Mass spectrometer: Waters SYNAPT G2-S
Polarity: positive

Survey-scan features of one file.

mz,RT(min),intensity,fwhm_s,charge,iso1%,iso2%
760.220,10.63,1.1e3,26,-,-,-
471.285,10.63,5.5e2,12,-,-,-
472.289,10.63,4.1e2,16,-,-,-
758.221,10.65,1.6e3,29,-,-,-
684.562,10.65,1.4e3,5,-,-,-
284.331,10.65,8.2e2,21,-,-,-
848.775,10.65,5.1e2,9,-,-,-
761.605,10.65,4.8e2,14,-,-,-
790.640,10.65,4.2e2,26,-,-,-
818.658,10.65,4.0e2,11,-,-,-
640.535,10.67,2.1e3,4,-,-,-
847.553,10.67,1.5e3,8,1,42,23
806.723,10.67,4.3e2,33,-,-,-
351.142,10.67,4.1e2,36,-,-,-
505.183,10.69,7.9e2,137,-,-,-
964.767,10.69,6.3e2,16,-,-,-
770.561,10.69,6.0e2,26,-,-,-
831.575,10.69,5.9e2,7,-,-,-
803.527,10.70,1.7e3,11,1,62,24
843.669,10.70,6.8e2,5,-,-,-
603.521,10.70,5.0e2,9,-,-,-
610.183,10.72,5.2e3,8,1,63,46
635.487,10.72,2.9e3,9,2,77,-
447.405,10.72,1.2e3,4,-,-,-
455.312,10.72,8.7e2,19,-,-,-
792.597,10.72,7.4e2,11,-,-,-
509.456,10.72,4.6e2,9,-,-,-
177.113,10.72,4.2e2,45,-,-,-
787.552,10.74,7.7e2,9,1,69,-
587.548,10.74,5.9e2,12,-,-,-
355.069,10.74,5.3e2,6,-,-,-
814.599,10.74,4.0e2,15,-,-,-
565.567,10.75,6.3e2,9,-,-,-
719.522,10.78,1.9e3,8,1,46,-
471.287,10.78,1.3e3,15,-,-,-
743.525,10.78,1.0e3,11,1,58,-
455.347,10.78,8.9e2,6,-,-,-
304.300,10.78,8.3e2,174,-,-,-
794.720,10.78,7.2e2,30,1,61,-
471.323,10.78,7.2e2,5,-,-,-
822.762,10.78,6.1e2,6,1,83,-
539.376,10.78,6.0e2,14,-,-,-
808.740,10.78,5.5e2,14,-,-,-
919.698,10.78,5.4e2,24,-,-,-
834.752,10.78,5.0e2,52,-,-,-
717.560,10.78,4.6e2,9,-,-,-
731.519,10.78,4.3e2,33,-,-,-
893.694,10.78,4.2e2,29,-,-,-
638.571,10.78,4.2e2,15,-,-,-
588.553,10.78,4.2e2,13,-,-,-
469.327,10.78,4.1e2,10,-,-,-
715.475,10.80,2.4e3,10,1,39,-
759.501,10.80,2.1e3,9,1,51,-
699.501,10.80,1.9e3,11,-,-,-
703.545,10.80,7.1e2,15,1,57,-
733.537,10.80,6.6e2,31,-,-,-
842.668,10.80,6.1e2,19,-,-,-
820.640,10.80,5.5e2,10,-,-,-
921.740,10.80,3.9e2,11,-,-,-
696.553,10.82,7.1e2,10,-,-,-
745.538,10.82,6.4e2,13,-,-,-
857.697,10.82,5.3e2,29,-,-,-
891.667,10.82,4.8e2,12,-,-,-
456.316,10.82,4.5e2,13,-,-,-
855.681,10.82,4.4e2,11,-,-,-
814.585,10.83,7.2e2,16,-,-,-
522.599,10.83,5.2e2,9,-,-,-
714.582,10.83,4.8e2,8,-,-,-
731.572,10.83,4.1e2,8,-,-,-
760.509,10.85,5.1e2,8,1,72,-
720.523,10.85,5.0e2,4,1,67,-
813.642,10.85,4.4e2,23,-,-,-
787.619,10.85,4.0e2,12,-,-,-
694.545,10.87,5.9e3,10,1,46,-
700.505,10.87,7.3e2,7,-,-,-
714.591,10.87,5.0e2,11,-,-,-
908.700,10.87,4.2e2,15,-,-,-
650.519,10.89,1.8e3,10,1,35,-
677.437,10.89,1.7e3,4,1,35,-
655.475,10.89,1.6e3,10,-,-,-
671.450,10.89,1.5e3,13,1,43,-
522.473,10.89,7.5e2,4,-,-,-
677.515,10.89,5.5e2,13,-,-,-
759.226,10.89,5.4e2,9,-,-,-
831.670,10.89,4.8e2,7,-,-,-
793.596,10.89,4.7e2,33,-,-,-
656.507,10.89,4.4e2,11,-,-,-
682.516,10.90,9.6e2,7,-,-,-
703.452,10.90,8.4e2,4,-,-,-
661.463,10.90,7.5e2,6,-,-,-
832.683,10.90,4.4e2,8,-,-,-
199.181,10.90,4.2e2,108,-,-,-
505.443,10.90,4.1e2,6,-,-,-
870.734,10.92,6.0e2,9,-,-,-
523.472,10.92,4.8e2,13,-,-,-
829.666,10.94,1.0e3,37,-,-,-
542.565,10.94,9.1e2,5,-,-,-
645.463,10.94,7.4e2,32,-,-,-
481.470,10.94,4.5e2,6,-,-,-
611.450,10.95,1.0e3,6,-,-,-
627.421,10.95,6.2e2,13,-,-,-
431.351,10.95,5.0e2,9,-,-,-
827.647,10.95,4.5e2,5,-,-,-
840.637,10.97,2.3e3,4,1,38,-
758.224,10.97,5.0e2,14,-,-,-
651.527,10.99,6.2e2,7,-,-,-
700.518,10.99,4.3e2,19,-,-,-
720.530,11.01,5.0e2,14,-,-,-
695.541,11.01,4.6e2,7,-,-,-
664.509,11.02,2.5e3,12,2,78,-
668.617,11.02,4.7e2,34,-,-,-
813.636,11.02,4.6e2,61,-,-,-
900.796,11.02,4.5e2,22,1,65,-
796.613,11.05,2.6e3,5,1,59,-
843.682,11.05,1.2e3,28,-,-,-
808.737,11.05,1.0e3,10,-,-,-
516.425,11.05,1.0e3,13,-,-,-
848.769,11.05,8.8e2,23,1,45,-
768.707,11.05,8.0e2,14,1,34,-
733.525,11.05,7.0e2,21,-,-,-
789.632,11.05,7.0e2,19,-,-,-
834.759,11.05,6.6e2,14,-,-,-
393.296,11.05,6.5e2,42,-,-,-
842.675,11.05,5.1e2,10,-,-,-
283.264,11.05,5.1e2,26,-,-,-
747.544,11.05,4.9e2,10,1,65,-
921.728,11.05,4.8e2,29,-,-,-
801.682,11.05,4.7e2,12,-,-,-
539.363,11.05,4.5e2,15,-,-,-
874.784,11.05,4.4e2,8,1,76,-
649.481,11.05,4.3e2,22,-,-,-
821.739,11.05,4.3e2,83,-,-,-
754.692,11.05,4.3e2,10,-,-,-
672.544,11.05,4.0e2,11,-,-,-
773.660,11.05,4.0e2,11,-,-,-
485.302,11.07,4.7e3,14,-,-,-
469.329,11.07,4.7e3,14,1,38,-
855.683,11.07,6.1e2,26,1,51,-
402.357,11.07,5.8e2,74,-,-,-
908.707,11.07,4.5e2,24,1,72,-
825.692,11.07,4.1e2,27,-,-,-
487.303,11.09,6.6e2,9,1,33,-
447.348,11.09,5.4e2,15,-,-,-
727.541,11.09,4.4e2,37,-,-,-
782.723,11.10,6.9e2,16,-,-,-
601.440,11.10,4.6e2,10,-,-,-
594.368,11.10,4.2e2,48,-,-,-
351.016,11.12,6.3e2,30,-,-,-
656.491,11.12,4.8e2,55,-,-,-
899.778,11.12,4.6e2,40,-,-,-
557.408,11.12,4.3e2,31,-,-,-
752.587,11.14,2.9e3,4,1,46,-
820.745,11.14,5.7e2,17,-,-,-
915.680,11.14,5.0e2,24,-,-,-
486.306,11.15,1.6e3,14,1,24,-
691.490,11.15,7.6e2,18,-,-,-
719.529,11.15,7.5e2,14,-,-,-
537.534,11.15,7.4e2,8,-,-,-
559.517,11.15,6.7e2,7,1,52,-
577.332,11.15,6.0e2,32,-,-,-
726.540,11.15,5.6e2,6,-,-,-
771.562,11.15,5.4e2,32,-,-,-
575.490,11.15,5.1e2,9,-,-,-
621.448,11.17,1.1e3,16,-,-,-
706.504,11.17,5.2e2,6,-,-,-
605.477,11.17,4.6e2,20,-,-,-
817.628,11.17,4.1e2,13,-,-,-
855.671,11.17,4.1e2,6,-,-,-
842.664,11.17,4.0e2,15,-,-,-
553.369,11.19,1.1e3,6,1,39,-
732.502,11.19,6.6e2,11,-,-,-
822.759,11.21,9.3e2,5,-,-,-
537.395,11.21,7.4e2,7,-,-,-
817.658,11.21,5.8e2,8,-,-,-
271.060,11.21,5.0e2,27,-,-,-
550.348,11.21,4.6e2,12,-,-,-
684.570,11.21,4.5e2,9,-,-,-
804.653,11.21,4.4e2,28,-,-,-
606.470,11.21,4.1e2,13,-,-,-
605.470,11.22,5.7e2,9,-,-,-
792.706,11.22,5.3e2,20,-,-,-
870.702,11.22,5.1e2,49,-,-,-
775.618,11.22,4.9e2,11,-,-,-
846.754,11.22,4.1e2,22,-,-,-
708.561,11.24,2.7e3,4,1,35,-
448.375,11.24,1.2e3,3,-,-,-
689.485,11.24,6.5e2,19,-,-,-
700.572,11.24,5.7e2,11,-,-,-
663.451,11.24,4.7e2,33,-,-,-
689.534,11.26,6.0e2,19,-,-,-
803.635,11.26,4.3e2,17,-,-,-
351.142,11.26,4.1e2,11,-,-,-
580.514,11.27,8.6e2,8,-,-,-
843.699,11.27,5.3e2,11,-,-,-
895.711,11.27,5.3e2,49,-,-,-
776.532,11.27,4.8e2,14,-,-,-
593.418,11.29,7.3e3,8,1,37,16
577.444,11.29,4.9e3,8,1,35,-
572.487,11.29,3.8e3,8,1,23,-
705.505,11.29,9.1e2,9,1,52,-
601.434,11.29,6.0e2,36,-,-,-
414.978,11.29,5.2e2,11,-,-,-
489.279,11.29,4.5e2,12,-,-,-
383.315,11.32,2.4e3,8,1,21,-
818.669,11.32,7.2e2,35,-,-,-
645.459,11.32,6.6e2,12,-,-,-
836.771,11.32,6.5e2,10,-,-,-
638.487,11.32,6.3e2,8,-,-,-
539.380,11.32,6.3e2,32,-,-,-
801.635,11.32,6.0e2,45,-,-,-
811.752,11.32,5.6e2,14,-,-,-
550.416,11.32,5.0e2,25,-,-,-
702.536,11.32,4.5e2,73,-,-,-
834.748,11.32,4.3e2,12,1,74,-
698.593,11.32,4.3e2,22,-,-,-
900.792,11.32,4.1e2,27,-,-,-
839.286,11.32,4.1e2,15,-,-,-
717.561,11.32,4.0e2,21,-,-,-
841.720,11.32,4.0e2,6,-,-,-
693.530,11.34,2.2e3,12,2,70,-
664.535,11.34,2.1e3,4,-,-,-
747.548,11.34,5.1e2,11,-,-,-
731.495,11.34,4.3e2,8,-,-,-
867.684,11.34,4.1e2,30,-,-,-
759.504,11.34,3.9e2,28,-,-,-
701.409,11.35,7.7e3,8,1,53,18
607.391,11.35,1.0e3,9,1,54,-
551.329,11.35,8.2e2,6,1,33,-
506.317,11.35,7.9e2,77,-,-,-
731.485,11.35,6.9e2,6,1,55,-
708.509,11.35,5.1e2,7,1,52,-
721.507,11.37,8.6e2,9,1,46,-
577.339,11.37,7.7e2,23,-,-,-
680.479,11.37,7.4e2,8,-,-,-
489.293,11.37,6.0e2,10,-,-,-
495.265,11.37,6.0e2,6,-,-,-
748.554,11.37,5.5e2,11,1,37,-
776.540,11.37,5.4e2,30,-,-,-
255.065,11.37,4.9e2,47,-,-,-
922.737,11.37,4.0e2,21,-,-,-
494.566,11.39,2.6e3,6,1,40,-
439.195,11.39,5.2e2,22,-,-,-
335.167,11.39,4.6e2,48,-,-,-
870.740,11.39,4.6e2,29,-,-,-
339.053,11.39,4.3e2,49,-,-,-
485.302,11.41,2.9e3,6,-,-,-
469.328,11.41,2.6e3,5,-,-,-
172.095,11.41,4.5e2,103,-,-,-
921.737,11.42,7.2e2,18,-,-,-
747.557,11.42,5.9e2,41,-,-,-
499.318,11.42,5.1e2,17,-,-,-
393.299,11.42,4.0e2,11,-,-,-
920.733,11.44,6.7e2,26,-,-,-
539.370,11.44,4.6e2,9,-,-,-
473.308,11.44,4.2e2,61,-,-,-
822.751,11.46,1.2e3,21,-,-,-
677.474,11.46,4.2e2,30,-,-,-
483.345,11.46,4.1e2,14,-,-,-
893.701,11.46,4.0e2,17,-,-,-
620.510,11.47,1.2e3,4,-,-,-
731.576,11.47,4.9e2,25,-,-,-
707.503,11.49,4.8e2,10,-,-,-
726.626,11.49,4.4e2,26,-,-,-
827.654,11.49,4.4e2,31,-,-,-
672.539,11.51,5.2e2,5,-,-,-
483.219,11.51,3.9e2,92,-,-,-
395.167,11.53,5.4e2,55,-,-,-
835.759,11.53,4.7e2,18,1,58,-
495.357,11.53,4.1e2,21,-,-,-
898.778,11.54,6.6e2,44,-,-,-
531.407,11.54,5.6e2,7,-,-,-
891.667,11.54,4.7e2,13,1,49,-
870.747,11.54,4.0e2,12,1,81,-
621.359,11.56,5.1e2,27,1,47,-
601.427,11.56,4.2e2,9,-,-,-
488.395,11.56,4.0e2,23,-,-,-
696.650,11.59,2.2e3,12,1,53,-
808.734,11.59,1.0e3,24,-,-,-
810.743,11.59,7.6e2,6,-,-,-
801.690,11.59,6.7e2,6,-,-,-
834.755,11.59,5.4e2,21,-,-,-
512.378,11.59,5.1e2,49,-,-,-
327.253,11.61,6.4e3,6,1,25,-
920.746,11.61,6.7e2,13,-,-,-
764.560,11.61,4.4e2,13,-,-,-
1035.746,11.62,4.2e3,4,1,66,29
576.483,11.62,7.6e2,3,-,-,-
570.458,11.62,4.8e2,46,-,-,-
833.240,11.64,4.1e2,38,-,-,-
939.693,11.64,4.1e2,5,-,-,-
640.587,11.66,5.9e3,6,1,48,11
240.233,11.66,5.3e2,52,-,-,-
866.689,11.67,4.9e2,18,-,-,-
667.606,11.67,4.6e2,25,-,-,-
899.778,11.67,4.0e2,46,-,-,-
665.386,11.67,4.0e2,40,-,-,-
718.511,11.67,4.0e2,23,-,-,-
829.668,11.69,9.7e2,86,-,-,-
517.334,11.69,6.3e2,15,-,-,-
836.769,11.69,5.6e2,10,-,-,-
900.798,11.69,4.8e2,14,-,-,-
793.593,11.69,4.4e2,17,-,-,-
764.552,11.69,4.2e2,15,-,-,-
722.550,11.71,1.6e3,12,2,92,-
726.534,11.71,7.6e2,43,-,-,-
462.291,11.71,7.5e2,44,-,-,-
919.717,11.71,4.4e2,19,-,-,-
896.765,11.71,4.4e2,32,-,-,-
950.716,11.71,4.1e2,6,-,-,-
803.642,11.73,5.8e2,6,-,-,-
215.126,11.73,4.3e2,116,-,-,-
354.285,11.73,4.3e2,28,-,-,-
705.511,11.73,4.0e2,17,-,-,-
489.209,11.74,8.2e2,116,-,-,-
550.343,11.74,7.2e2,43,-,-,-
489.287,11.74,7.2e2,21,-,-,-
733.524,11.74,7.0e2,9,-,-,-
804.656,11.74,5.0e2,13,-,-,-
790.588,11.74,4.0e2,24,-,-,-
610.575,11.76,1.3e3,5,1,34,-
505.183,11.76,9.2e2,67,-,-,-
666.638,11.76,8.9e2,7,1,41,-
539.379,11.76,7.1e2,37,-,-,-
230.140,11.76,4.4e2,28,-,-,-
871.737,11.76,4.3e2,13,-,-,-
790.647,11.76,4.1e2,12,-,-,-
950.705,11.78,5.2e2,6,1,90,-
915.677,11.78,4.7e2,9,-,-,-
826.623,11.79,9.0e2,23,-,-,-
816.655,11.79,5.9e2,19,-,-,-
726.540,11.79,4.3e2,10,-,-,-
908.699,11.81,5.5e2,26,-,-,-
717.511,11.81,5.0e2,16,-,-,-
533.317,11.81,4.9e2,14,-,-,-
832.241,11.81,4.5e2,49,-,-,-
705.544,11.81,4.5e2,28,-,-,-
689.528,11.81,4.0e2,22,-,-,-
906.684,11.83,9.5e2,7,1,42,-
493.350,11.83,8.0e2,15,-,-,-
682.509,11.83,7.7e2,55,-,-,-
801.693,11.83,6.4e2,10,-,-,-
808.741,11.83,5.9e2,7,-,-,-
367.022,11.83,5.6e2,53,-,-,-
917.704,11.83,4.4e2,15,-,-,-
414.270,11.83,4.0e2,14,-,-,-
490.214,11.83,3.9e2,14,-,-,-
230.248,11.86,1.3e3,252,-,-,-
457.272,11.86,1.2e3,9,-,-,-
782.722,11.86,9.4e2,10,-,-,-
848.768,11.86,9.3e2,8,-,-,-
794.722,11.86,8.7e2,53,-,-,-
823.754,11.86,8.3e2,12,-,-,-
864.671,11.86,6.4e2,6,1,54,-
522.601,11.86,6.2e2,6,1,44,-
836.771,11.86,6.1e2,9,1,53,-
853.723,11.86,6.1e2,19,1,78,-
895.712,11.86,6.1e2,20,-,-,-
717.500,11.86,5.9e2,12,-,-,-
283.263,11.86,5.8e2,31,-,-,-
733.512,11.86,5.6e2,22,-,-,-
809.742,11.86,5.5e2,21,-,-,-
689.496,11.86,5.4e2,6,-,-,-
780.706,11.86,5.0e2,9,-,-,-
921.723,11.86,5.0e2,25,-,-,-
845.685,11.86,5.0e2,18,-,-,-
728.599,11.86,4.6e2,13,-,-,-
701.529,11.86,4.4e2,36,1,66,-
692.619,11.86,4.3e2,24,-,-,-
892.670,11.86,4.1e2,13,-,-,-
563.501,11.86,4.0e2,23,-,-,-
906.694,11.87,6.4e2,11,1,62,-
747.551,11.87,5.8e2,13,-,-,-
787.622,11.87,4.9e2,11,-,-,-
442.301,11.87,4.8e2,18,-,-,-
313.185,11.87,4.3e2,46,-,-,-
694.537,11.87,4.3e2,10,-,-,-
666.602,11.89,1.1e3,13,-,-,-
919.702,11.89,6.2e2,50,-,-,-
745.534,11.89,4.5e2,31,-,-,-
549.486,11.89,4.3e2,55,-,-,-
485.305,11.91,6.0e2,10,-,-,-
483.219,11.91,4.6e2,27,-,-,-
761.566,11.91,4.5e2,29,-,-,-
862.657,11.93,9.2e2,11,1,54,-
731.523,11.93,4.8e2,15,-,-,-
691.497,11.93,4.8e2,18,-,-,-
874.781,11.93,4.5e2,22,-,-,-
815.667,11.94,8.6e2,8,-,-,-
556.440,11.94,4.4e2,55,-,-,-
813.684,11.94,4.2e2,8,-,-,-
831.681,11.96,9.3e2,20,-,-,-
340.085,11.96,7.4e2,35,-,-,-
818.665,11.96,6.8e2,26,-,-,-
714.587,11.96,5.6e2,14,-,-,-
326.378,11.96,5.3e2,116,-,-,-
395.207,11.96,4.5e2,11,-,-,-
810.747,11.98,5.5e2,22,-,-,-
493.344,11.98,5.1e2,15,-,-,-
836.761,11.98,5.0e2,25,-,-,-
539.354,11.98,4.8e2,17,-,-,-
